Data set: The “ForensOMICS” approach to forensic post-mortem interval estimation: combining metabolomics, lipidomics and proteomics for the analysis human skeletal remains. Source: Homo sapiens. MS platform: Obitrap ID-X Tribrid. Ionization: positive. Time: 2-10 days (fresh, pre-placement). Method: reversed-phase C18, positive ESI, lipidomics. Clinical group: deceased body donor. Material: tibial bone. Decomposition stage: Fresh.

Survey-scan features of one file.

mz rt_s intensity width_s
572.4315 749 7.5e5 5
945.8542 749 6.1e5 7
895.7127 749 7.3e5 12
900.4813 749 4.9e5 4
621.7701 749 3.2e5 23
896.7179 751 5.0e5 5
607.7623 751 4.6e5 2
836.0867 751 1.8e6 8
921.7298 751 7.7e5 7
901.6303 751 6.8e5 2
964.7132 751 6.2e5 7
1008.7375 751 6.1e5 6
947.7260 751 4.6e5 2
844.5867 751 4.5e5 3
583.0752 752 3.8e5 7
532.3843 752 3.4e5 21
945.6516 752 3.4e5 5
879.8094 753 5.2e5 2
922.7327 753 5.1e5 5
893.2364 753 4.6e5 3
882.1153 753 4.2e5 3
820.7375 753 1.5e6 3
860.7662 753 7.5e5 3
812.7596 753 3.6e5 3
950.8149 754 8.1e5 5
680.4773 754 8.0e5 7
933.7887 754 7.6e5 3
870.7536 754 5.6e5 3
949.7234 754 3.6e5 4
804.7430 755 6.1e5 4
886.7859 755 3.8e5 4
830.7590 755 6.9e5 8
534.3871 758 3.6e5 2
856.7741 758 8.5e5 6
505.8913 758 3.8e5 21
980.8622 758 1.7e6 10
931.7712 758 9.7e5 6
557.9148 758 9.5e5 18
811.7573 758 9.3e5 6
919.8422 758 6.8e5 9
